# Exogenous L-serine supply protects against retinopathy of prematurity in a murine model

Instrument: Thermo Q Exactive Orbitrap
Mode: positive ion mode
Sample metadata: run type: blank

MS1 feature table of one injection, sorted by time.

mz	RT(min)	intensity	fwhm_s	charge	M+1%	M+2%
338.840	23.97	8.2e3	118	-	-	-
356.290	23.99	1.2e4	173	-	-	-
129.054	23.99	6.2e3	69	-	-	-
105.954	24.01	3.9e4	57	-	-	-
266.053	24.01	6.9e3	98	-	-	-
116.082	24.01	5.9e3	62	-	-	-
145.013	24.04	2.3e4	16	-	-	-
112.931	24.04	7.7e3	158	-	-	-
98.060	24.04	6.0e3	21	-	-	-
84.674	24.06	6.7e3	96	-	-	-
150.026	24.06	5.9e3	22	-	-	-
78.357	24.10	6.4e3	41	-	-	-
126.066	24.10	6.0e3	48	-	-	-
164.066	24.13	5.9e3	25	-	-	-
258.946	24.15	1.4e4	169	-	-	-
173.128	24.20	1.2e4	66	-	-	-
122.008	24.22	6.5e3	25	-	-	-
144.138	24.22	5.9e3	13	-	-	-
165.113	24.26	7.4e3	138	-	-	-
348.245	24.29	6.0e3	13	-	-	-
90.055	24.31	6.5e3	129	-	-	-
144.102	24.34	3.6e4	36	-	-	-
249.024	24.36	8.2e3	218	-	-	-
382.315	24.36	7.8e3	7	-	-	-
148.060	24.36	6.4e3	30	-	-	-
340.881	24.36	6.2e3	15	-	-	-
74.108	24.38	1.4e4	25	-	-	-
372.149	24.38	6.4e3	24	-	-	-
112.980	24.43	1.7e4	15	-	-	-
202.933	24.43	7.1e3	79	-	-	-
164.128	24.43	6.6e3	36	-	-	-
179.063	24.43	6.6e3	15	-	-	-
145.014	24.47	2.3e4	28	-	-	-
158.922	24.54	6.5e3	64	-	-	-
122.071	24.54	6.4e3	25	-	-	-
225.195	24.57	6.4e3	72	-	-	-
145.014	24.59	2.2e4	6	-	-	-
300.843	24.59	6.7e3	50	-	-	-
246.023	24.59	6.1e3	94	-	-	-
251.033	24.59	5.9e3	15	-	-	-
74.109	24.61	1.2e4	42	-	-	-
311.261	24.61	7.3e3	66	-	-	-
252.996	24.61	6.5e3	55	-	-	-
150.026	24.64	7.4e3	25	-	-	-
294.876	24.66	2.1e4	211	-	-	-
306.059	24.66	7.4e3	202	-	-	-
359.239	24.66	7.0e3	23	-	-	-
122.008	24.66	6.9e3	25	-	-	-
142.086	24.68	7.7e3	231	-	-	-
118.032	24.68	6.5e3	95	-	-	-
251.176	24.68	6.0e3	18	-	-	-
242.105	24.71	7.9e3	12	-	-	-
399.346	24.71	7.0e3	104	-	-	-
340.894	24.71	6.3e3	100	-	-	-
145.013	24.73	2.1e4	11	-	-	-
113.054	24.73	7.1e3	21	-	-	-
293.115	24.73	6.9e3	178	-	-	-
84.672	24.73	6.2e3	26	-	-	-
144.950	24.77	2.2e4	21	-	-	-
212.164	24.84	6.3e3	51	-	-	-
136.075	24.84	5.9e3	15	-	-	-
353.935	24.87	8.9e3	79	-	-	-
268.892	24.87	8.8e3	231	-	-	-
105.954	24.91	3.9e4	28	-	-	-
145.013	24.91	2.3e4	23	-	-	-
134.117	24.91	7.3e3	301	-	-	-
83.086	24.91	6.4e3	11	-	-	-
286.113	24.91	5.9e3	47	-	-	-
224.048	24.91	5.9e3	21	-	-	-
144.064	24.96	6.6e3	7	-	-	-
122.969	24.96	6.0e3	39	-	-	-
74.108	24.98	1.3e4	22	-	-	-
156.149	24.98	6.9e3	127	-	-	-
156.933	24.98	6.1e3	87	-	-	-
101.071	25.00	7.5e3	261	-	-	-
252.162	25.00	7.1e3	33	-	-	-
169.133	25.03	6.7e3	80	-	-	-
280.898	25.03	6.0e3	15	-	-	-
105.954	25.05	4.5e4	10	-	-	-
284.866	25.05	6.5e3	30	-	-	-
150.055	25.05	6.3e3	109	-	-	-
164.128	25.07	5.9e3	107	-	-	-
144.950	25.14	2.3e4	15	-	-	-
236.899	25.14	1.2e4	169	-	-	-
179.063	25.14	8.0e3	307	-	-	-
380.916	25.14	6.4e3	29	-	-	-
314.268	25.14	6.4e3	39	-	-	-
84.672	25.16	6.7e3	30	-	-	-
187.144	25.16	6.4e3	46	-	-	-
318.912	25.19	9.6e3	218	-	-	-
124.112	25.21	6.3e3	54	-	-	-
105.954	25.23	3.8e4	21	-	-	-
259.190	25.23	7.4e3	164	-	-	-
97.040	25.23	6.8e3	231	-	-	-
277.981	25.23	6.4e3	26	-	-	-
174.160	25.26	7.0e3	79	-	-	-
78.357	25.26	6.7e3	80	-	-	-
138.919	25.26	6.3e3	8	-	-	-
202.933	25.28	5.9e3	23	-	-	-
243.206	25.30	6.3e3	109	-	-	-
